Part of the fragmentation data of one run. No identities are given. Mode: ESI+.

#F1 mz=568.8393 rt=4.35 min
mz = [70.0699,86.1026,129.1114,133.0699,213.1021,226.1347,228.1872,230.1298,231.1332,339.2270,468.2787]
intensity = [19,5,7,4,9,17,4,100,11,8,10]

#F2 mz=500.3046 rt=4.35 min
mz = [70.0700,72.0858,86.1025,110.0791,127.0956,155.0925,169.1458,183.1627,185.1777,197.1429,213.1751,215.1545,226.1348,229.1715,363.2039,394.2543,394.7565,498.3644]
intensity = [99,26,66,55,23,39,68,19,37,31,44,71,19,51,19,100,44,72]

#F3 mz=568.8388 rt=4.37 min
mz = [70.0698,86.1023,129.1114,213.1024,226.1346,228.1869,230.1298,231.1332,339.2272,468.2786]
intensity = [17,5,7,8,18,5,100,10,8,10]

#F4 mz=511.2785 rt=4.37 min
mz = [70.0700,72.0856,86.1026,110.0790,116.0788,136.0854,143.1282,171.1246,226.1349,229.1712,233.1450,235.1363,245.1329,261.1429,339.2275,426.2543,426.7558,427.2568]
intensity = [48,22,14,25,11,11,38,25,30,82,26,10,11,9,12,100,53,15]

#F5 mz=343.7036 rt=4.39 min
mz = [70.0699,86.1024,112.0950,120.0892,127.0957,133.0708,155.0927,169.1202,186.1486,197.1168,213.1023,214.1456,215.1536,229.1711,230.1299,230.1739,243.1514,278.1766]
intensity = [100,25,15,7,8,6,7,16,11,8,13,25,15,60,13,9,15,6]

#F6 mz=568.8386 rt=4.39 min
mz = [70.0699,86.1025,129.1114,213.1028,226.1349,228.1875,230.1299,231.1331,339.2272,468.2792]
intensity = [18,4,6,8,17,5,100,10,8,10]

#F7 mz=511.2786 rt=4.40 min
mz = [70.0699,72.0857,86.1023,110.0791,116.0790,136.0850,143.1282,171.1247,226.1348,229.1708,233.1451,235.1347,245.1339,339.2272,413.7747,426.2548,426.7559,427.2575]
intensity = [56,24,13,29,12,11,32,27,33,48,22,11,13,11,11,100,48,13]

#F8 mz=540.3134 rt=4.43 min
mz = [70.0700,86.1024,129.1118,169.1452,183.1628,185.1788,186.1369,200.1536,211.1597,213.1737,214.1349,215.1545,216.1577,228.1502,244.1463,316.2091,327.2269,434.2721]
intensity = [41,25,7,7,8,8,16,33,10,9,9,100,11,23,12,7,10,9]

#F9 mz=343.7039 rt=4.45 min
mz = [70.0700,86.1027,110.0793,112.0954,116.0791,120.0887,155.0938,169.1198,186.1484,197.1171,213.1033,214.1450,215.1538,229.1706,230.1294,230.1731,243.1511,278.1758]
intensity = [100,28,15,13,15,9,7,15,8,9,6,19,9,61,6,8,6,6]

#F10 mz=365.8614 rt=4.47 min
mz = [70.0699,84.0504,104.0600,110.0790,116.0787,120.0892,129.1116,167.0934,168.0955,185.1052,215.0993,217.1492,226.1706,233.1119,243.0979,244.1834,245.1459,279.1852]
intensity = [73,17,15,40,37,22,23,100,9,12,20,33,9,11,10,16,18,15]

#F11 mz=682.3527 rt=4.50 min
mz = [70.0698,86.1021,101.0783,110.0785,183.1617,207.1387,211.1589,229.1714,230.1298,235.1357,243.1516,245.1455,266.1437,326.2311,356.2437,363.2036,440.2816,499.2939]
intensity = [35,15,17,34,25,24,17,30,100,27,69,14,15,13,33,20,15,12]

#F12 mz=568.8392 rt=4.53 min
mz = [70.0700,129.1114,133.0703,213.1024,226.1350,228.1871,230.1300,231.1329,329.2054,339.2275,468.2794,469.2826]
intensity = [17,7,5,9,18,5,100,12,4,11,17,4]

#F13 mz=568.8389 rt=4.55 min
mz = [70.0698,129.1112,133.0701,213.1022,226.1345,228.1866,230.1297,231.1327,329.2052,339.2270,468.2788]
intensity = [16,6,5,9,18,4,100,11,4,11,16]

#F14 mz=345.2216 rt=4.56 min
mz = [70.0698,86.1025,110.0789,111.0821,116.0787,138.0755,178.1466,183.1626,223.1713,224.1753,229.1707,230.1738,251.1684,252.1710]
intensity = [69,15,100,5,15,4,21,5,33,4,61,9,33,5]

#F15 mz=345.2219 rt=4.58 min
mz = [70.0699,86.1025,110.0789,111.0822,116.0786,138.0756,178.1466,183.1621,223.1711,229.1711,230.1740,251.1680,252.1711]
intensity = [65,15,100,6,12,5,22,5,39,66,10,36,6]

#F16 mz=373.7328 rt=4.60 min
mz = [70.0699,86.1023,110.0789,111.0818,116.0787,120.0890,138.0755,178.1463,183.1622,211.1588,223.1709,224.1744,229.1712,251.1680,252.1712,279.6932,280.1945,286.1968]
intensity = [100,15,93,6,26,6,6,15,13,8,52,7,10,37,6,57,23,15]

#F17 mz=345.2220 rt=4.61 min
mz = [70.0699,86.1025,110.0789,111.0818,116.0787,138.0757,178.1464,183.1624,223.1712,224.1747,229.1709,230.1745,251.1682,252.1720,279.6931]
intensity = [63,11,100,6,9,5,23,4,35,5,70,10,39,5,5]

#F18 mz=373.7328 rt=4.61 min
mz = [70.0699,86.1024,110.0790,111.0818,116.0786,138.0763,178.1465,183.1621,206.1439,211.1591,223.1712,224.1740,229.1710,251.1684,252.1718,279.6934,280.1951,286.1967]
intensity = [98,16,100,6,20,6,19,12,5,6,60,7,5,41,6,52,18,14]

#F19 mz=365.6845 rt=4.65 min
mz = [70.0699,84.0865,104.0602,110.0790,116.0788,120.0894,122.0683,129.1115,130.0949,147.1230,167.0933,168.0972,215.1002,217.1492,243.0979,244.1828,245.1663,340.1581]
intensity = [80,17,11,21,30,13,9,15,16,25,100,10,25,26,12,86,26,11]

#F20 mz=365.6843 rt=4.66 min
mz = [70.0699,84.0864,104.0601,110.0787,116.0785,120.0893,129.1115,130.0952,147.1232,167.0932,168.0971,215.1005,217.1488,226.1716,243.0975,244.1828,245.1663,340.1571]
intensity = [85,18,13,13,17,13,21,15,27,100,10,24,26,7,11,79,21,11]

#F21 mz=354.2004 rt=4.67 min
mz = [70.0699,86.1024,110.0789,116.0787,117.0824,148.0962,166.0729,196.1054,221.1194,241.1291,252.0993,269.1255]
intensity = [29,15,29,100,6,4,13,4,4,5,7,23]

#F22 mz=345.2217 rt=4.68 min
mz = [70.0698,86.1024,110.0789,111.0818,138.0759,178.1464,183.1623,206.1434,217.1650,223.1711,224.1742,229.1707,230.1738,251.1679,252.1708,279.6932]
intensity = [72,11,100,7,5,26,5,4,4,44,5,85,11,53,7,7]

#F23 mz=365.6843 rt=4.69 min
mz = [70.0698,84.0497,84.0868,104.0601,110.0784,116.0787,120.0889,129.1114,130.0952,147.1231,167.0932,168.0971,215.0997,217.1490,243.0962,244.1825,245.1658,340.1558]
intensity = [85,10,18,10,10,12,12,13,15,25,100,10,18,34,13,85,29,13]

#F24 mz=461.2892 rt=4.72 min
mz = [70.0699,86.1022,110.0789,111.0819,138.0759,178.1463,183.1621,223.1711,224.1742,229.1704,251.1682,252.1694,317.1695,433.3213]
intensity = [15,9,100,6,5,27,6,39,4,4,50,6,6,5]

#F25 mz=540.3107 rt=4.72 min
mz = [70.0698,86.1022,155.1281,183.1257,183.1623,185.1777,200.1534,211.1590,213.1752,215.1543,216.1581,228.1510,229.1707,308.2177,316.2093,409.2698,425.3442,426.7741]
intensity = [33,20,8,6,8,9,48,10,15,100,12,34,13,8,11,6,7,6]

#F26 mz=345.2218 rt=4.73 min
mz = [70.0698,86.1023,110.0789,111.0818,116.0786,138.0757,178.1463,183.1618,206.1433,217.1646,223.1710,224.1739,229.1704,230.1738,251.1676,252.1708,279.6929]
intensity = [75,12,100,8,4,6,28,5,5,5,48,6,89,12,56,8,8]

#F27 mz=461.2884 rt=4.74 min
mz = [70.0699,86.1023,110.0788,111.0822,138.0753,178.1467,183.1622,223.1711,224.1742,229.1714,251.1677,252.1709,433.3233]
intensity = [15,8,100,6,5,27,5,39,4,6,48,7,6]

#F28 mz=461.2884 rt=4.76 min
mz = [70.0697,86.1023,110.0788,111.0810,138.0752,178.1464,183.1619,206.1436,223.1711,224.1738,229.1715,235.0999,251.1677,252.1714,433.3226]
intensity = [15,9,100,5,6,23,7,5,37,5,8,4,42,7,6]

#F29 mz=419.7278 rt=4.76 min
mz = [70.0698,127.0953,133.0699,155.0922,183.1620,213.1019,217.1487,230.1295,231.1326,245.1458,252.1525,337.2470,365.2438]
intensity = [44,5,5,24,11,9,14,100,10,10,5,8,16]

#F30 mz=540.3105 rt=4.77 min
mz = [70.0699,86.1023,155.1294,183.1256,183.1622,185.1783,195.1266,200.1537,211.1589,213.1752,215.1541,216.1583,228.1505,229.1708,308.2189,316.2090,426.7740,427.2759]
intensity = [28,22,9,6,8,5,5,54,10,8,100,11,28,12,7,10,6,5]

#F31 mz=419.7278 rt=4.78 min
mz = [70.0698,127.0955,133.0700,155.0922,183.1621,213.1019,217.1488,230.1297,231.1328,245.1455,252.1524,337.2474,365.2440]
intensity = [47,5,5,25,12,9,15,100,11,10,5,8,16]

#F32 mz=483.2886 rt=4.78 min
mz = [70.0700,86.1022,183.1621,211.1590,215.1540,216.1575,308.2178,316.2090,474.3156,474.8164]
intensity = [38,13,12,13,100,11,6,9,11,7]

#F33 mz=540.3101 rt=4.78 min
mz = [70.0698,86.1024,141.1126,155.1286,183.1255,183.1613,200.1533,201.1561,211.1586,213.1754,215.1539,216.1573,228.1500,229.1706,308.2173,316.2090,409.2716,426.7746]
intensity = [23,16,5,9,7,9,49,5,8,6,100,11,28,10,8,9,6,6]

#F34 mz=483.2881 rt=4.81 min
mz = [70.0696,86.1022,183.1616,211.1588,215.1541,216.1568,308.2175,316.2095,474.3156,474.8152]
intensity = [30,12,12,15,100,12,5,8,9,6]

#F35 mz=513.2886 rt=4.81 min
mz = [70.0699,72.0857,86.1025,120.0888,136.0854,156.0876,171.1613,199.1583,217.1482,229.1712,235.1612,245.1307,246.1331,263.1578,284.1595,342.2057,382.7350,414.2478]
intensity = [40,14,11,20,19,13,24,21,21,24,13,100,13,10,17,16,16,24]

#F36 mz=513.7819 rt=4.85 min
mz = [70.0698,72.0855,120.0888,136.0849,155.0920,156.0878,171.1611,199.1580,217.1488,229.1707,235.1605,245.1313,263.1575,284.1595,342.2049,382.7346,383.2366,414.2477]
intensity = [54,21,21,39,14,24,21,19,29,18,25,100,23,14,15,53,23,22]

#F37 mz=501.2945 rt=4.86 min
mz = [70.0701,86.1022,110.0791,116.0787,173.1404,183.1624,185.1784,201.1371,213.1747,223.1716,226.1348,229.1708,230.1302,363.2048,394.2539,401.2627,401.7641,407.2329]
intensity = [44,37,37,100,59,8,9,20,10,9,21,8,20,16,10,27,8,12]

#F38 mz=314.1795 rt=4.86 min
mz = [70.0699,71.0734,86.1022,110.0788,120.0895,127.0945,155.0925,217.1491,218.1523,229.1700,245.1455]
intensity = [100,4,12,4,15,6,10,28,5,9,23]

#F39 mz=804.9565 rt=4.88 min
mz = [155.0921,229.1705,230.1745,302.1709,376.2500,527.3194,528.3242,530.3340,531.3368,532.3411]
intensity = [13,100,13,10,7,20,5,92,29,6]

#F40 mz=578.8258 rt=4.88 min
mz = [70.0699,120.0893,127.0953,155.0921,217.1489,229.1705,230.1743,245.1452,286.1965,302.1712,383.2558,384.2592,530.3346,531.3377]
intensity = [15,5,13,28,9,100,13,8,13,4,24,4,46,15]

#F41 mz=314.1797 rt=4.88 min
mz = [70.0699,71.0730,86.1023,120.0895,127.0953,155.0922,217.1481,229.1712,245.1454]
intensity = [100,5,12,15,4,9,28,8,19]

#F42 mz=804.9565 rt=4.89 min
mz = [155.0922,229.1705,230.1740,302.1712,308.2192,376.2497,527.3199,530.3342,531.3377,532.3430,638.3957]
intensity = [13,93,12,9,5,7,11,100,31,6,4]

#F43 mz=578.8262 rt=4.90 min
mz = [70.0698,120.0890,127.0952,155.0923,217.1489,229.1706,230.1741,245.1452,286.1968,302.1712,383.2557,384.2586,530.3344,531.3377]
intensity = [15,6,12,29,9,100,14,7,13,4,24,5,45,14]

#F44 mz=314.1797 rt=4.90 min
mz = [70.0698,71.0728,86.1024,120.0893,127.0956,155.0919,217.1492,218.1532,229.1708,245.1456]
intensity = [100,5,15,16,6,10,31,5,9,25]

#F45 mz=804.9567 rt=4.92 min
mz = [155.0925,229.1707,230.1741,302.1714,308.2188,376.2497,527.3200,530.3344,531.3374,532.3415,638.3958]
intensity = [12,88,11,8,4,7,5,100,30,6,4]

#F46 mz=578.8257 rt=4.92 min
mz = [70.0698,120.0890,127.0953,155.0921,217.1487,229.1707,230.1743,245.1457,286.1965,302.1709,383.2561,384.2598,530.3345,531.3379]
intensity = [14,4,13,28,9,100,13,7,13,5,23,5,46,14]

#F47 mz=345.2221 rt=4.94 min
mz = [70.0700,86.1025,110.0789,116.0787,117.0822,138.0760,166.0726,178.1464,217.1652,223.1712,229.1711,233.1568,234.1404,251.1682,252.1714]
intensity = [49,24,68,100,6,6,19,16,5,24,23,4,12,43,5]

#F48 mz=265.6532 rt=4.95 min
mz = [70.0701,86.1026,115.0938,120.0890,127.0954,128.0993,132.1110,138.0882,155.0924,186.1202,217.1514]
intensity = [100,41,5,28,66,8,9,11,39,18,7]

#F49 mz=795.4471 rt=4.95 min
mz = [155.0925,229.1708,230.1743,302.1710,376.2495,530.3345,531.3381]
intensity = [13,100,13,10,7,67,22]

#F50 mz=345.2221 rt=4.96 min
mz = [70.0699,86.1023,110.0789,111.0817,116.0785,117.0819,138.0760,166.0728,178.1466,217.1644,223.1714,229.1708,233.1556,234.1400,251.1680,252.1708]
intensity = [60,25,77,5,100,5,7,19,17,4,26,25,6,13,46,6]

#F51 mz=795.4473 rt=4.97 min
mz = [155.0923,229.1707,230.1740,302.1713,376.2500,530.3347,531.3377]
intensity = [12,100,12,10,8,73,22]

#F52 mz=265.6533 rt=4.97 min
mz = [69.0752,70.0699,71.0732,86.1024,115.0939,120.0891,127.0955,128.0998,132.1110,138.0881,155.0927,186.1202,214.1532,217.1501]
intensity = [5,100,5,45,6,23,66,6,7,8,46,18,5,5]

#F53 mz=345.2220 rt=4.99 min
mz = [70.0699,71.0729,86.1024,110.0790,111.0811,116.0785,117.0817,138.0760,166.0730,178.1462,183.1614,217.1652,223.1713,229.1712,233.1557,234.1407,251.1679,252.1702]
intensity = [56,4,25,91,4,100,7,7,20,16,4,7,28,28,5,12,44,7]

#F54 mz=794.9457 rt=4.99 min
mz = [155.0922,229.1705,230.1735,302.1711,376.2497,530.3342,531.3378]
intensity = [12,100,12,9,7,69,21]

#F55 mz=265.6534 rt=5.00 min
mz = [70.0698,71.0739,86.1024,87.1057,115.0940,120.0889,127.0955,128.0987,132.1107,155.0921,186.1208,214.1539,217.1487,243.1669]
intensity = [100,5,33,5,5,20,60,5,8,43,13,8,9,5]

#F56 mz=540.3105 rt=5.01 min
mz = [70.0698,86.1024,141.1123,155.1286,169.1452,183.1258,200.1534,201.1556,211.1584,215.1539,216.1570,228.1503,229.1545,308.2190,316.2084,328.2465,409.2740,426.7738]
intensity = [21,16,5,9,7,6,46,5,6,100,11,28,5,7,9,4,4,6]

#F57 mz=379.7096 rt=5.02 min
mz = [70.0699,72.0856,84.0503,102.0618,110.0792,116.0782,118.0941,120.0889,143.1274,171.1243,199.1216,209.1184,217.1487,227.1186,229.1704,245.1449,268.1852,344.2068]
intensity = [100,49,10,18,13,11,62,17,25,23,11,21,37,17,29,15,15,23]

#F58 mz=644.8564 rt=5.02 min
mz = [70.0697,120.0890,127.0954,155.0922,199.1219,217.1488,227.1185,229.1706,230.1743,245.1456,268.1841,302.1714,344.2059,345.2096,376.2501,530.3340,531.3372,588.3427]
intensity = [19,7,10,25,6,14,20,100,12,11,6,7,51,9,5,69,21,6]

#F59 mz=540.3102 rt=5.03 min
mz = [70.0698,86.1024,141.1117,155.1287,183.1256,183.1620,195.1264,200.1532,201.1568,211.1592,215.1539,216.1573,228.1502,229.1549,308.2180,316.2088,409.2739,426.7742]
intensity = [21,14,5,9,6,4,4,51,6,4,100,12,29,5,9,10,5,8]

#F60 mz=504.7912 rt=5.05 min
mz = [70.0697,72.0859,86.1027,101.0779,116.0786,120.0894,136.0852,183.1626,213.1035,226.1349,229.1704,230.1299,231.1316,291.1680,339.2286]
intensity = [35,7,14,5,7,5,7,10,6,20,61,100,10,5,7]

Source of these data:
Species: Burkholderia
Mass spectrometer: impact
Sample: strain: Burkholderia cenocepacia J2315; extract: solid-phase extraction; genotype: wild type; medium: LB
Dataset: Burkholderia trimethoprim LB
MassIVE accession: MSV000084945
